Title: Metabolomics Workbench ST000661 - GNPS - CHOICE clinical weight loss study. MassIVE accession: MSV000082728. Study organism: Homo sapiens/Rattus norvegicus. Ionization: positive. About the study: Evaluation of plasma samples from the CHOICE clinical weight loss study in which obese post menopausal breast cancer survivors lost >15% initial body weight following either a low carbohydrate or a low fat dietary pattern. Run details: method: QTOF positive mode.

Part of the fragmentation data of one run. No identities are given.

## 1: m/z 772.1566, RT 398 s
<mz_array>86.099 146.979 184.074 185.077 186.081 504.335 504.347 578.521 599.510 723.491 724.496 760.576 761.563 761.598</mz_array>
<intensity_array>4 6 100 25 4 19 20 7 18 27 6 35 19 44</intensity_array>

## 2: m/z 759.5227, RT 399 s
<mz_array>184.074 185.077 186.077</mz_array>
<intensity_array>100 18 4</intensity_array>

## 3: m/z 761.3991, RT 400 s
<mz_array>125.001 184.074 185.077 759.174</mz_array>
<intensity_array>5 100 12 4</intensity_array>

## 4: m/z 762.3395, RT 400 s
<mz_array>125.001 184.074 185.076</mz_array>
<intensity_array>6 100 20</intensity_array>

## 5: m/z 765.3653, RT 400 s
<mz_array>184.072 185.076 186.078 579.530 579.549 580.537 624.516 746.599</mz_array>
<intensity_array>44 23 17 42 29 100 5 6</intensity_array>

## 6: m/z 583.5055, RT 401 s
<mz_array>69.037 133.101 171.120 203.191 279.265 583.503</mz_array>
<intensity_array>3 1 4 5 16 100</intensity_array>

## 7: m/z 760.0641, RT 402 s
<mz_array>125.000 184.073 185.077 186.076 758.161</mz_array>
<intensity_array>6 100 16 4 8</intensity_array>

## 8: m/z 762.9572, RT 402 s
<mz_array>125.000 184.073 185.076 186.078 760.168</mz_array>
<intensity_array>4 100 31 12 4</intensity_array>

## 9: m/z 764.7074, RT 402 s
<mz_array>184.073 185.076 186.077 579.534</mz_array>
<intensity_array>11 6 5 100</intensity_array>

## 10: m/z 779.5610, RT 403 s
<mz_array>184.073 385.275 390.271 478.331 504.329 504.352 577.516 596.532 636.546 637.551 638.543 640.257 651.443 720.495 720.536 750.038 779.564</mz_array>
<intensity_array>4 2 1 4 2 6 9 16 6 8 27 2 9 7 19 3 100</intensity_array>

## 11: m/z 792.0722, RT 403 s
<mz_array>184.073 185.076 186.078 606.544 651.531</mz_array>
<intensity_array>53 7 19 5 100</intensity_array>

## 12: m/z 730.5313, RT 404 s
<mz_array>184.073 589.517 589.563</mz_array>
<intensity_array>15 100 4</intensity_array>

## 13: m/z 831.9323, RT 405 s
<mz_array>86.096 184.073 184.094 185.078 186.077 648.580 772.561 810.588 810.619 811.596 811.614</mz_array>
<intensity_array>5 100 3 10 3 3 16 20 22 25 43</intensity_array>

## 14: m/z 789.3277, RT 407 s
<mz_array>125.000 184.074 185.077 186.080 786.103 787.594</mz_array>
<intensity_array>6 100 31 12 6 11</intensity_array>

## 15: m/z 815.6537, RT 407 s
<mz_array>125.002 184.074 184.860 185.077 186.078 187.082 463.341 506.361 524.374 526.326 759.567 797.652 810.598 813.020</mz_array>
<intensity_array>11 98 4 22 25 10 4 4 5 5 4 7 100 3</intensity_array>

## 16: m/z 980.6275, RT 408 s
<mz_array>184.074 786.602 980.631</mz_array>
<intensity_array>13 100 18</intensity_array>

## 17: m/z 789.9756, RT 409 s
<mz_array>125.000 184.074 185.077 186.078 187.080 787.106</mz_array>
<intensity_array>4 100 41 28 4 5</intensity_array>

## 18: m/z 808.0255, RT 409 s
<mz_array>184.073 185.075 186.077 652.528 749.512 749.583 786.580 786.604 787.602 787.624 789.601 789.629 808.029</mz_array>
<intensity_array>100 32 29 9 5 7 7 51 37 12 20 7 10</intensity_array>

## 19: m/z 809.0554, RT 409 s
<mz_array>146.983 184.074 465.240 603.529 625.513 652.535 749.510 750.498 787.576 788.611 805.982 806.046</mz_array>
<intensity_array>15 92 5 28 100 7 94 8 12 6 15 10</intensity_array>

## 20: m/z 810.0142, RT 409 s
<mz_array>184.074 791.640</mz_array>
<intensity_array>100 3</intensity_array>

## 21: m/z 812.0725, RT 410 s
<mz_array>125.001 184.074 185.076 809.031</mz_array>
<intensity_array>5 100 16 4</intensity_array>

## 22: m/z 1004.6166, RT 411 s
<mz_array>184.073 810.600 1004.629</mz_array>
<intensity_array>11 100 17</intensity_array>

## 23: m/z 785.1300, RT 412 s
<mz_array>125.001 184.074 185.076</mz_array>
<intensity_array>7 100 9</intensity_array>

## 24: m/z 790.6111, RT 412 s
<mz_array>184.074 185.077 186.078 187.081 605.551 788.085 790.611</mz_array>
<intensity_array>13 6 6 1 4 1 100</intensity_array>

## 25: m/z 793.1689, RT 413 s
<mz_array>651.530 652.535</mz_array>
<intensity_array>100 18</intensity_array>

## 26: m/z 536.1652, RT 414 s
<mz_array>73.050 147.066 221.086 265.021 281.051 299.064 326.966 341.018 415.038 503.105 503.129 519.133 536.160</mz_array>
<intensity_array>3 21 10 11 100 11 23 14 37 25 5 31 87</intensity_array>

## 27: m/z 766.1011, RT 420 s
<mz_array>184.071 480.337 579.535 580.536 603.532 707.522</mz_array>
<intensity_array>12 4 12 27 100 4</intensity_array>

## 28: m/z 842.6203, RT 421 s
<mz_array>125.001 166.063 184.074 506.371 524.362 629.539 637.548 657.585 739.457 782.492 783.529 784.588 812.613 842.609</mz_array>
<intensity_array>5 4 39 3 5 2 2 2 3 6 9 4 45 100</intensity_array>

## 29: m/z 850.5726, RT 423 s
<mz_array>124.999 162.956 184.074 185.072 667.503 667.592 768.608 768.665 790.502 790.544 791.501 791.567 847.923 850.572</mz_array>
<intensity_array>1 3 23 6 4 1 4 1 7 4 32 2 2 100</intensity_array>

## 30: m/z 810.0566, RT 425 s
<mz_array>125.002 184.073 185.076 626.524 629.566 726.527 810.065</mz_array>
<intensity_array>3 100 3 7 6 4 3</intensity_array>

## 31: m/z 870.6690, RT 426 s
<mz_array>184.074 812.612</mz_array>
<intensity_array>17 100</intensity_array>

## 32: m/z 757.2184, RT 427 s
<mz_array>252.269 264.268 270.277 282.269 282.281</mz_array>
<intensity_array>20 100 4 6 16</intensity_array>

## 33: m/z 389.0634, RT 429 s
<mz_array>116.969 134.981 195.036 329.014 371.052 371.061 389.065</mz_array>
<intensity_array>42 8 100 12 6 13 5</intensity_array>

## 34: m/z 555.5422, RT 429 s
<mz_array>253.275 264.269 265.272 266.255 266.276 267.283 507.528 519.524 519.548 537.534 555.542</mz_array>
<intensity_array>9 24 54 7 56 10 10 3 7 100 21</intensity_array>

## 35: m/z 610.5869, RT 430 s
<mz_array>58.890 59.064 95.086 311.248 311.269 312.260 312.277 337.271 339.279 575.489 575.545 592.570 593.507 610.593</mz_array>
<intensity_array>2 17 3 5 11 9 2 4 11 28 10 4 10 100</intensity_array>

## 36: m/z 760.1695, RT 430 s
<mz_array>125.000 184.074 741.622</mz_array>
<intensity_array>5 100 4</intensity_array>

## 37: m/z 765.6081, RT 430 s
<mz_array>184.073 185.076 186.076 187.083 219.178 388.294 579.527 580.538 765.606</mz_array>
<intensity_array>15 4 5 1 1 1 2 13 100</intensity_array>

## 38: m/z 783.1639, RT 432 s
<mz_array>125.002 184.073 641.546 641.582 642.567 723.545</mz_array>
<intensity_array>10 100 81 17 35 22</intensity_array>

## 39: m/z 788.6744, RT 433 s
<mz_array>86.099 125.001 184.074 184.855 524.370 786.115</mz_array>
<intensity_array>3 8 100 4 4 17</intensity_array>

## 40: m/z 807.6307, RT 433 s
<mz_array>184.073 185.077 624.567 748.507 748.558 789.638 790.629 805.017 807.629</mz_array>
<intensity_array>6 2 14 1 22 1 2 1 100</intensity_array>

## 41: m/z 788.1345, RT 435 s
<mz_array>125.001 184.074 185.077 186.077 579.535</mz_array>
<intensity_array>4 100 24 8 9</intensity_array>

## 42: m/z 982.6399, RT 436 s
<mz_array>184.073 788.613 982.641</mz_array>
<intensity_array>20 100 18</intensity_array>

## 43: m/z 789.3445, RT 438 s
<mz_array>124.999 184.074 185.076 361.278 786.135</mz_array>
<intensity_array>5 100 9 4 4</intensity_array>

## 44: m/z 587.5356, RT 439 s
<mz_array>121.105 133.105 265.253 307.302 569.511 569.544 587.540</mz_array>
<intensity_array>2 3 5 31 5 5 100</intensity_array>

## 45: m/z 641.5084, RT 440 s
<mz_array>311.261 313.252 324.326 339.290 624.317 624.476 641.509</mz_array>
<intensity_array>10 3 10 10 28 14 100</intensity_array>

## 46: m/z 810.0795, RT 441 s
<mz_array>125.001 166.068 184.074 626.597 750.522 750.573 785.648</mz_array>
<intensity_array>8 3 100 9 6 27 10</intensity_array>

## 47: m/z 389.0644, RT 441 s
<mz_array>116.969 134.978 195.036 329.003 371.055</mz_array>
<intensity_array>37 3 100 4 16</intensity_array>

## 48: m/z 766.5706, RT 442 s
<mz_array>184.075 198.811 361.273 378.277 389.306 579.530 581.529 581.553 625.530 625.555 766.563</mz_array>
<intensity_array>17 3 6 10 67 4 22 21 8 20 100</intensity_array>

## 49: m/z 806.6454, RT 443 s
<mz_array>124.998 184.073 185.075 185.087 262.252 264.265 599.597 623.495 623.611 626.583 628.603 665.590 746.479 747.490 747.603 804.139</mz_array>
<intensity_array>4 100 8 3 6 4 3 9 4 21 4 12 4 14 6 6</intensity_array>

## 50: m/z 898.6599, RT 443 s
<mz_array>184.073 184.088 546.376 554.328 555.327 779.550 801.602 838.591 839.576 839.633 840.632 840.660 840.704 898.656</mz_array>
<intensity_array>12 2 1 2 2 3 1 2 3 5 9 10 1 100</intensity_array>

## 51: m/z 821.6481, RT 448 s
<mz_array>638.582 762.574 821.646</mz_array>
<intensity_array>14 24 100</intensity_array>

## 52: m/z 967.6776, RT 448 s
<mz_array>184.073 773.649 967.682</mz_array>
<intensity_array>14 100 25</intensity_array>

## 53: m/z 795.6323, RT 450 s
<mz_array>184.074 612.566 736.558 795.631</mz_array>
<intensity_array>1 15 25 100</intensity_array>

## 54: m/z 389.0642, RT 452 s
<mz_array>116.969 134.978 195.036 371.055 389.065</mz_array>
<intensity_array>35 5 100 17 7</intensity_array>

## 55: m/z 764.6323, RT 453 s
<mz_array>184.072 262.251 579.532 584.577 623.509</mz_array>
<intensity_array>7 4 100 4 4</intensity_array>

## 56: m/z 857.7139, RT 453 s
<mz_array>116.969 184.073 195.036 799.669 857.713</mz_array>
<intensity_array>9 23 100 87 24</intensity_array>

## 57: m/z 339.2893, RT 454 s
<mz_array>55.062 69.077 95.087 98.978 256.968 265.239 279.023</mz_array>
<intensity_array>44 12 73 45 48 98 100</intensity_array>

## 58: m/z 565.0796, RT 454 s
<mz_array>116.970 195.036 310.994 329.003 371.054 460.849 565.074</mz_array>
<intensity_array>4 31 4 7 100 5 16</intensity_array>

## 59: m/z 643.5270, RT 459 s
<mz_array>173.130 247.240 287.233 339.291 643.520</mz_array>
<intensity_array>5 2 21 45 100</intensity_array>

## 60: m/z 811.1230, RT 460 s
<mz_array>86.099 146.984 184.073 364.363 626.567 626.587 627.573 627.601 750.576 750.602 751.576 751.637</mz_array>
<intensity_array>4 3 20 8 19 58 43 21 45 15 100 8</intensity_array>

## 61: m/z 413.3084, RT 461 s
<mz_array>146.874 162.947 232.984 250.990 264.267 293.001 404.302</mz_array>
<intensity_array>15 24 100 40 46 90 57</intensity_array>

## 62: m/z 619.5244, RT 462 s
<mz_array>137.103 337.277 339.285 527.479 545.482 545.519 601.499 601.523 619.526</mz_array>
<intensity_array>1 3 20 15 7 6 11 47 100</intensity_array>

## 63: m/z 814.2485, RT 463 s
<mz_array>125.001 184.073 795.662</mz_array>
<intensity_array>4 100 3</intensity_array>

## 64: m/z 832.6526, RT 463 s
<mz_array>184.073 185.077 186.074 386.275 612.609 630.596 630.622 649.511 670.646 691.588 691.611 773.514 774.656 803.125 816.632 816.689 830.024 832.659</mz_array>
<intensity_array>11 2 2 3 7 2 4 2 3 2 2 2 3 4 2 4 2 100</intensity_array>

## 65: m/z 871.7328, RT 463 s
<mz_array>184.073 612.616 812.570 813.678 841.641 871.737</mz_array>
<intensity_array>23 4 12 100 7 13</intensity_array>

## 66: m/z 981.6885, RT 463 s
<mz_array>184.074 787.666 981.695</mz_array>
<intensity_array>18 100 25</intensity_array>

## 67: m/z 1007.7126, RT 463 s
<mz_array>184.074 813.681 1007.718</mz_array>
<intensity_array>15 100 24</intensity_array>

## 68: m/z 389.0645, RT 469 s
<mz_array>116.969 134.980 195.036 371.054 389.062</mz_array>
<intensity_array>34 5 100 15 5</intensity_array>

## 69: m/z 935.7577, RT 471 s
<mz_array>184.073 864.686 876.676 877.683 935.748</mz_array>
<intensity_array>14 3 15 100 44</intensity_array>

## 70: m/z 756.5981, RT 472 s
<mz_array>95.089 184.072 322.343 335.336 337.274 420.324 460.276 460.325 615.568 738.583</mz_array>
<intensity_array>4 8 4 4 100 70 6 4 17 5</intensity_array>

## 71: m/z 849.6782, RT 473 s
<mz_array>184.073 666.614 790.605 849.677</mz_array>
<intensity_array>1 12 21 100</intensity_array>

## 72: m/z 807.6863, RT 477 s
<mz_array>184.073 239.233 257.251 265.257 313.274 339.286 361.267 362.274 388.288 420.329 577.515 594.622 600.603 624.624 666.597 748.617 805.095 807.689</mz_array>
<intensity_array>5 1 1 1 9 11 2 1 2 1 8 1 1 9 2 20 2 100</intensity_array>

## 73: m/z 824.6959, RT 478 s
<mz_array>184.073 640.598 641.602 764.589 765.595 822.052</mz_array>
<intensity_array>9 10 55 11 100 4</intensity_array>

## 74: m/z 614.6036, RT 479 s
<mz_array>313.274 314.277 315.278 339.289 340.292 341.296 577.516 578.524 579.524 597.533</mz_array>
<intensity_array>13 26 18 12 26 21 3 4 100 6</intensity_array>
